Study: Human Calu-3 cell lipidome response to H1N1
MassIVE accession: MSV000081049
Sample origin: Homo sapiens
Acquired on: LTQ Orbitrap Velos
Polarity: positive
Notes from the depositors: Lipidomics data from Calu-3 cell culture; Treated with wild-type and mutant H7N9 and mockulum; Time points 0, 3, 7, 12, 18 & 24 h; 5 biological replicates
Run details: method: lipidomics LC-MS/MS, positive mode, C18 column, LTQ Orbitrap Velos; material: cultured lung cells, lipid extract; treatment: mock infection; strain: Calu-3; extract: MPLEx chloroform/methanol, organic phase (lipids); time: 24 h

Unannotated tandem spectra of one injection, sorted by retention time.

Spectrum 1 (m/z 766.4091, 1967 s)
(749.5588, 100)
(748.7325, 73)
(747.7958, 20)
(737.6647, 9)
(736.6110, 12)
(730.3358, 11)
(723.3326, 10)
(722.4504, 22)
(708.5203, 19)
(707.4504, 97)
(706.5392, 10)
(705.6744, 16)
(698.5223, 12)
(681.0341, 21)
(679.6294, 14)
(668.4785, 15)
(667.5734, 12)
(646.0676, 15)
(625.5615, 31)
(623.4277, 11)
(604.2185, 19)
(548.4122, 66)
(496.3938, 10)
(456.2738, 22)
(455.2701, 14)
(432.3799, 10)
(431.2389, 14)
(184.2095, 15)

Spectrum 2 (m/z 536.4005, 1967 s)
(536.3998, 100)
(415.0310, 3)
(344.9718, 1)
(299.0578, 6)
(281.0474, 5)
(240.0961, 12)
(184.0707, 10)
(181.0235, 8)
(149.0428, 4)
(124.9983, 3)
(104.1058, 27)

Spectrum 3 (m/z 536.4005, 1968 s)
(520.1738, 12)
(519.2070, 100)
(518.5430, 30)
(504.1418, 6)
(503.0981, 32)
(414.2422, 4)
(280.9794, 25)
(240.1138, 14)
(184.0806, 5)
(181.0189, 7)

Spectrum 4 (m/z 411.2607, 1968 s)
(411.2610, 15)
(369.1197, 6)
(355.1983, 75)
(327.0734, 6)
(231.0748, 100)
(217.0149, 9)
(175.0130, 46)
(125.1308, 7)

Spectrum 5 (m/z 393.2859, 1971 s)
(393.2913, 46)
(337.0197, 9)
(219.1693, 10)
(217.0142, 6)
(169.0355, 6)
(168.0343, 9)
(167.0313, 10)
(155.0080, 14)
(151.0259, 41)
(150.0245, 100)
(149.0211, 96)
(109.0997, 6)
(95.0845, 8)

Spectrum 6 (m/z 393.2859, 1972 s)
(375.2922, 14)
(281.1004, 100)
(280.1346, 66)
(279.1286, 18)
(263.0672, 26)
(262.0675, 17)
(261.0598, 9)
(168.9825, 9)
(167.9690, 10)
(166.9402, 12)
(150.9650, 32)
(149.9498, 55)
(148.9645, 67)
(115.1029, 4)
(114.1224, 24)
(113.0393, 32)

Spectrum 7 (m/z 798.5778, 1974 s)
(536.8558, 6)
(454.2163, 7)
(447.2015, 7)
(442.9640, 7)
(431.7145, 8)
(224.8952, 6)
(207.9950, 31)
(185.0737, 12)
(184.0705, 100)
(173.1381, 6)

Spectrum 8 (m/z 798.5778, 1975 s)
(782.7018, 15)
(781.4886, 75)
(776.5140, 13)
(769.3772, 10)
(768.3973, 8)
(766.1239, 7)
(763.4059, 16)
(757.0085, 11)
(740.5264, 31)
(715.0223, 12)
(712.5793, 21)
(679.6400, 12)
(614.4252, 8)
(592.5804, 100)
(558.2831, 6)
(547.5800, 10)
(546.2482, 8)
(527.4359, 13)
(521.4429, 8)
(511.7629, 9)
(493.2111, 9)
(487.3647, 18)
(451.3312, 14)
(417.2083, 10)
(392.8732, 6)
(358.8121, 20)
(208.1150, 15)
(184.1916, 23)

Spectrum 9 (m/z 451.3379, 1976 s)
(442.9274, 11)
(441.7173, 6)
(434.4148, 20)
(433.4054, 100)
(419.2081, 4)
(415.4164, 21)
(408.8019, 10)
(406.3493, 8)
(404.2834, 4)
(395.2769, 22)
(394.4231, 7)
(393.1388, 5)
(392.3312, 10)
(391.2696, 22)
(387.7994, 11)
(379.2784, 5)
(373.3443, 7)
(366.9260, 4)
(366.1153, 5)
(363.7186, 5)
(357.3203, 7)
(342.0324, 9)
(338.1855, 4)
(316.9395, 4)
(287.2880, 6)
(279.3459, 9)
(245.0427, 15)
(199.0717, 9)

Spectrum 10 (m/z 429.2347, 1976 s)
(370.9580, 5)
(359.0233, 12)
(341.0136, 7)
(318.9179, 10)
(208.9502, 55)
(98.9830, 100)

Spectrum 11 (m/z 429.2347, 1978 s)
(341.0631, 12)
(318.9221, 100)
(209.0095, 13)

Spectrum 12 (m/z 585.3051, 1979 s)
(577.5315, 6)
(576.6545, 5)
(568.3451, 30)
(567.3809, 44)
(566.4810, 13)
(548.9033, 9)
(542.1103, 4)
(541.4162, 8)
(540.6732, 7)
(527.4583, 13)
(526.3978, 5)
(525.2964, 26)
(501.0629, 6)
(497.4088, 5)
(434.1063, 4)
(413.2966, 20)
(400.7874, 4)
(398.0039, 5)
(372.2439, 6)
(371.1548, 15)
(309.2510, 5)
(287.2020, 4)
(194.9272, 100)

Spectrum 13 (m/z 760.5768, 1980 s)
(743.6105, 100)
(742.5760, 13)
(617.4482, 59)
(485.3160, 19)
(299.1819, 8)
(281.0482, 5)
(184.0206, 55)

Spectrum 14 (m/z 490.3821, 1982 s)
(488.2662, 14)
(481.9788, 15)
(481.3680, 17)
(473.3637, 23)
(472.4448, 36)
(459.9941, 6)
(454.2960, 11)
(448.2673, 9)
(445.3031, 7)
(434.3474, 27)
(432.3079, 9)
(431.5158, 8)
(430.2227, 15)
(415.9639, 6)
(414.2063, 6)
(404.8716, 13)
(403.1167, 10)
(392.2407, 14)
(391.3182, 100)
(378.1802, 21)
(377.1002, 9)
(374.3771, 6)
(362.1958, 8)
(341.0177, 18)
(318.0886, 22)
(317.1837, 19)
(315.2317, 12)
(227.0208, 9)

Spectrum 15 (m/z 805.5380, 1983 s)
(788.6716, 59)
(787.6066, 16)
(770.3579, 5)
(745.0129, 4)
(662.5104, 21)
(661.3590, 5)
(620.6198, 57)
(619.5879, 5)
(602.6443, 14)
(415.2717, 72)
(414.2159, 100)
(413.2563, 59)

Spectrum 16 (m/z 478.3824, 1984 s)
(461.3064, 89)
(460.4085, 74)
(450.2715, 7)
(443.4387, 12)
(442.7173, 12)
(434.3671, 17)
(433.3087, 7)
(431.4098, 7)
(422.1204, 9)
(421.1580, 5)
(420.3805, 18)
(418.3499, 13)
(394.2407, 17)
(393.1200, 6)
(391.3061, 100)
(383.1132, 5)
(375.3955, 10)
(370.8814, 22)
(357.2709, 10)
(339.0141, 6)
(322.3351, 7)
(292.3190, 7)
(266.0980, 12)
(265.1689, 7)
(178.2005, 9)
(149.0775, 9)
(143.1264, 6)
(116.0651, 6)

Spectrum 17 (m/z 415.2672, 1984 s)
(415.2667, 100)
(303.1428, 17)
(302.1404, 51)
(301.1369, 22)
(190.0165, 6)
(189.0131, 8)
(172.0060, 3)
(171.0029, 5)

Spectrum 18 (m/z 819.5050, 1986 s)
(802.6100, 93)
(801.4797, 100)
(787.7500, 18)
(777.6071, 25)
(776.5293, 19)
(774.6017, 18)
(763.4471, 27)
(761.4214, 27)
(760.6570, 95)
(759.5927, 32)
(757.1652, 32)
(732.6266, 29)
(717.7111, 16)
(715.2294, 40)
(704.4980, 32)
(703.5220, 18)
(699.6835, 27)
(690.5109, 34)
(647.5882, 17)
(634.8369, 75)
(605.1881, 18)
(587.2013, 33)
(559.5713, 59)
(513.0826, 15)
(421.1799, 18)
(324.8951, 23)
(245.0954, 15)
(208.1348, 19)

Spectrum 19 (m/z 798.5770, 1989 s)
(780.5782, 39)
(739.7802, 13)
(711.8895, 6)
(660.6638, 5)
(651.3994, 7)
(607.4741, 9)
(591.7039, 100)
(375.4614, 12)
(345.2272, 4)
(309.3731, 5)
(184.1171, 7)

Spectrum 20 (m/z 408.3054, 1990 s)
(403.3022, 60)
(392.9120, 62)
(390.0260, 100)
(381.0895, 73)
(372.3811, 56)
(352.4141, 59)
(348.2462, 65)
(302.1163, 53)
(195.9398, 41)
(183.9189, 42)
(138.1744, 96)
(123.0220, 54)

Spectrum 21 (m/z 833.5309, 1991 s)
(816.5765, 39)
(815.3527, 15)
(813.5702, 7)
(789.6772, 10)
(773.6642, 12)
(772.6586, 7)
(770.5704, 22)
(760.4022, 16)
(746.5874, 77)
(745.5422, 6)
(717.4718, 11)
(704.3374, 100)
(686.4102, 44)
(682.5291, 6)
(673.3026, 6)
(663.5377, 7)
(657.2224, 6)
(650.7090, 8)
(649.0404, 6)
(648.4004, 9)
(550.3723, 7)
(537.6006, 7)
(504.0205, 11)
(487.3528, 7)
(416.1695, 6)
(379.1133, 6)
(355.1299, 18)
(312.0373, 7)

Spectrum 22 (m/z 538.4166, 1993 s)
(538.4123, 12)
(184.0706, 40)
(167.9773, 4)
(124.9981, 10)
(104.1057, 100)

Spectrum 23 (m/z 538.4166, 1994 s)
(521.3109, 100)
(520.4404, 51)
(505.0885, 33)
(480.4384, 5)
(479.4739, 8)
(478.3146, 8)
(461.4132, 5)
(453.1808, 6)
(327.2504, 4)
(283.1036, 10)
(282.0687, 7)
(281.1059, 8)
(240.2703, 5)
(184.1113, 4)
(167.9975, 7)

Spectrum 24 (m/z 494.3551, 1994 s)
(494.3526, 19)
(476.3427, 20)
(420.3177, 12)
(340.3526, 44)
(322.3422, 100)
(155.0082, 5)

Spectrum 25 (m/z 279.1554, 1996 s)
(213.8074, 4)
(149.0212, 100)

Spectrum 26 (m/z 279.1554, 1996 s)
(269.9332, 4)
(261.1218, 15)
(248.7926, 5)
(243.1544, 6)
(235.1639, 8)
(219.1369, 18)
(205.0018, 4)
(180.0855, 4)
(167.9269, 5)
(167.0867, 100)
(148.9868, 38)

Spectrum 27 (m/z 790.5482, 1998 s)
(773.7284, 25)
(772.9237, 35)
(755.8209, 8)
(747.3983, 7)
(731.6907, 5)
(730.5542, 19)
(728.6263, 8)
(706.3370, 12)
(705.1997, 11)
(704.4054, 12)
(692.8167, 8)
(685.2660, 11)
(670.4382, 37)
(649.4562, 6)
(631.7917, 10)
(616.5612, 7)
(607.6305, 13)
(605.5961, 100)
(602.8342, 9)
(596.5883, 10)
(591.3474, 13)
(584.1643, 12)
(572.4314, 10)
(558.3655, 5)
(508.4981, 8)
(456.4026, 8)
(363.1076, 6)
(184.0763, 29)

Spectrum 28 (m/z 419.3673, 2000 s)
(328.1129, 6)
(260.8522, 7)
(183.8731, 7)
(181.1851, 6)
(167.0896, 18)
(164.9199, 7)
(161.8690, 6)
(149.0789, 55)
(149.0210, 100)
(142.1837, 8)
(133.0846, 19)
(131.0685, 55)
(123.1452, 5)
(121.0994, 8)
(120.8320, 7)
(119.0852, 7)
(119.0684, 20)
(117.0684, 24)
(111.1154, 21)
(109.1002, 6)
(101.0585, 18)
(97.1000, 28)
(95.0842, 9)
(93.0537, 25)

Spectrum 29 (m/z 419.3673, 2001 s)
(402.3383, 12)
(401.3253, 87)
(383.2874, 17)
(363.2809, 4)
(345.3544, 16)
(327.2844, 100)
(309.2728, 12)
(293.1950, 18)
(275.1623, 42)
(253.2097, 6)
(167.0294, 41)
(149.0045, 45)
(133.1155, 6)
(130.9912, 17)
(127.0877, 23)
(85.1101, 5)

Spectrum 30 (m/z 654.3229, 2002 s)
(638.3408, 5)
(637.3815, 100)
(636.5137, 16)
(618.1197, 7)
(616.5388, 5)
(592.4653, 6)
(578.4789, 6)
(569.1959, 12)
(380.3964, 4)

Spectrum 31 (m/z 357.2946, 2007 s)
(326.8490, 21)
(316.8537, 100)
(298.8424, 4)
(287.0015, 4)
(267.9640, 31)
(227.9217, 12)
(115.0374, 25)

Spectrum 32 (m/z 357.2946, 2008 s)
(340.1771, 23)
(339.3145, 39)
(325.2566, 10)
(315.0582, 6)
(313.2283, 6)
(311.3451, 7)
(299.2647, 5)
(298.1858, 5)
(297.0974, 9)
(296.2373, 6)
(287.2970, 6)
(283.3226, 15)
(270.1533, 6)
(263.1334, 4)
(245.1189, 100)
(241.0867, 5)
(227.1447, 7)
(211.2481, 5)
(203.1381, 9)
(153.1657, 5)
(133.0358, 29)
(115.0287, 46)

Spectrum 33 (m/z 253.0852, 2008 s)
(239.9160, 20)
(235.2017, 7)
(235.1784, 8)
(229.9203, 60)
(217.1923, 6)
(211.9100, 4)
(197.1147, 4)
(196.1662, 8)
(195.0330, 28)
(192.9994, 7)
(168.9815, 68)
(151.1460, 5)
(150.9695, 6)
(150.9535, 17)
(138.9902, 12)
(135.1151, 7)
(132.9608, 26)
(126.9353, 8)
(123.1153, 8)
(123.0791, 7)
(121.0993, 7)
(116.9664, 72)
(109.0995, 16)
(108.9251, 100)
(107.0841, 4)
(98.9833, 7)
(95.0844, 11)

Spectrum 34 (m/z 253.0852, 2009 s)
(236.0884, 9)
(235.1953, 100)
(225.2667, 4)
(217.2198, 30)
(211.0749, 73)
(207.2602, 11)
(195.0212, 75)
(193.0793, 23)
(177.0699, 9)
(175.0430, 4)
(169.0388, 5)

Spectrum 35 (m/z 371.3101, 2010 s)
(354.9299, 24)
(353.1965, 11)
(329.0893, 25)
(311.0219, 5)
(259.1121, 100)
(241.0666, 30)
(195.0715, 4)
(146.9894, 21)
(129.0056, 17)

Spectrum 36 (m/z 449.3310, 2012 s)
(433.2023, 5)
(432.2715, 9)
(431.3118, 100)
(423.2126, 5)
(420.4190, 6)
(413.3755, 17)
(405.2639, 12)
(393.2492, 17)
(391.1982, 10)
(389.7946, 5)
(389.0336, 9)
(386.9843, 5)
(379.3300, 5)
(377.0956, 8)
(364.2976, 8)
(361.4453, 9)
(351.3243, 5)
(347.2810, 6)
(335.3002, 5)
(311.3456, 5)
(309.2791, 5)
(295.3206, 4)
(291.1080, 6)
(290.1843, 7)
(283.1221, 4)
(258.9839, 7)
(257.2123, 6)
(207.1074, 6)

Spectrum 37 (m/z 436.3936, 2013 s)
(324.9114, 5)
(212.9438, 16)
(210.9469, 27)
(184.0710, 7)
(124.9987, 5)
(100.9871, 5)
(98.9829, 100)

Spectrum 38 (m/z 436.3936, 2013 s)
(436.3968, 36)
(419.4124, 38)
(418.4679, 13)
(394.7350, 5)
(391.2545, 100)
(376.1169, 9)
(341.2585, 5)
(325.9576, 14)
(324.9236, 22)
(324.0363, 17)
(323.0831, 19)
(322.3482, 10)
(210.9551, 5)

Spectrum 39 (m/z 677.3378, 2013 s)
(636.4260, 5)
(498.8071, 6)
(485.1746, 5)
(378.2250, 5)
(365.4489, 5)
(305.3645, 5)
(284.3341, 5)
(233.1649, 5)
(187.2186, 6)
(185.0735, 13)
(184.0706, 100)
(171.1071, 5)
(128.9533, 6)
(110.0017, 5)
(101.9491, 5)

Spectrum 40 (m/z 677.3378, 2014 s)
(665.3151, 29)
(660.5055, 37)
(659.7822, 100)
(658.9805, 47)
(650.4444, 18)
(645.9616, 14)
(645.1225, 35)
(641.3500, 16)
(635.2468, 14)
(633.2380, 25)
(628.2873, 18)
(619.4327, 39)
(618.6301, 13)
(617.3837, 53)
(615.6711, 26)
(614.4037, 13)
(592.1687, 46)
(581.1891, 27)
(571.7427, 43)
(559.6412, 32)
(538.4377, 18)
(531.3151, 14)
(517.4117, 14)
(515.3226, 14)
(447.3877, 13)
(379.0728, 13)
(285.2299, 14)
(184.1368, 35)

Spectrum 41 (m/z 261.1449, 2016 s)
(244.1019, 20)
(243.1098, 100)
(234.0988, 7)
(219.0093, 15)
(217.9666, 7)
(216.8887, 6)
(201.9400, 5)
(201.0308, 6)
(200.1770, 6)
(190.9676, 4)
(184.1345, 5)
(177.0995, 8)
(173.0278, 5)
(161.1684, 5)
(159.1004, 7)
(151.0562, 5)
(137.1279, 7)
(113.1524, 6)
(109.0230, 8)

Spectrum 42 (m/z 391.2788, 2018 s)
(279.1231, 100)
(261.0676, 54)
(166.9742, 20)
(148.9846, 91)
(113.0822, 33)

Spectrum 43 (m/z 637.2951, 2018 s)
(637.2953, 15)
(581.2344, 100)
(525.1720, 41)
(469.1107, 4)
(393.0810, 16)
(337.0186, 7)

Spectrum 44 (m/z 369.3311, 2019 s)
(327.0738, 100)
(324.3219, 56)
(243.2083, 4)
(161.1301, 7)
(147.1147, 7)
(135.1149, 7)
(123.1152, 5)
(109.0999, 7)
(95.0845, 6)

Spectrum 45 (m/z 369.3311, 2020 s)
(352.3156, 16)
(351.2782, 78)
(339.3297, 28)
(337.2464, 5)
(327.9603, 6)
(327.1092, 51)
(324.3849, 26)
(313.2468, 21)
(309.0134, 15)
(295.2816, 5)
(287.1753, 7)
(285.3098, 48)
(283.2853, 9)
(281.1514, 15)
(267.2953, 79)
(259.2729, 7)
(245.2662, 6)
(243.2067, 13)
(233.1985, 10)
(229.2439, 6)
(217.0352, 6)
(215.2659, 6)
(203.2350, 11)
(175.1031, 9)
(161.1310, 8)
(147.1407, 6)
(135.1656, 7)
(85.0756, 100)

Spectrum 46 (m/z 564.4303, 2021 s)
(564.4307, 77)
(184.0707, 12)
(104.1057, 100)

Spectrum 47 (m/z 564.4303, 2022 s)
(548.3157, 7)
(547.4094, 100)
(546.6009, 38)
(545.8279, 6)
(529.2596, 8)
(521.3198, 8)
(506.2858, 12)
(505.1103, 8)
(504.3166, 10)
(503.4310, 5)
(482.8723, 4)
(479.0893, 5)
(477.4084, 20)
(439.2172, 4)
(371.1554, 5)
(184.0525, 6)

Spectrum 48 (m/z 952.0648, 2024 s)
(934.9723, 100)
(933.6580, 18)
(916.9891, 5)
(906.8856, 8)
(893.3728, 5)
(891.5044, 6)
(890.3209, 5)
(867.4496, 7)
(866.4771, 7)
(858.6545, 4)
(687.7175, 8)
(639.3148, 5)
(614.2935, 5)
(613.3740, 24)
(582.1122, 4)
(549.5945, 22)

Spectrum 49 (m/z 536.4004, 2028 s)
(520.1055, 10)
(519.0305, 100)
(503.1075, 36)
(281.0027, 17)
(240.0045, 8)

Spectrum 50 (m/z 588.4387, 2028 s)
(313.2329, 100)
(201.1091, 23)
(129.0529, 12)
(111.0426, 17)
(101.0584, 14)

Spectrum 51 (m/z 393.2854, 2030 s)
(384.1910, 10)
(375.3280, 100)
(366.0230, 8)
(365.2984, 12)
(361.3031, 11)
(350.7557, 9)
(347.3701, 9)
(345.7297, 8)
(337.1576, 25)
(333.2774, 15)
(331.3582, 8)
(319.3014, 7)
(305.1618, 7)
(281.2293, 81)
(280.0979, 26)
(279.0576, 25)
(263.1323, 32)
(262.1682, 18)
(261.1596, 13)
(257.2510, 8)
(169.0371, 10)
(167.9807, 11)
(154.9936, 8)
(150.9957, 34)
(150.0445, 27)
(149.0473, 34)
(114.1008, 8)
(113.1160, 30)
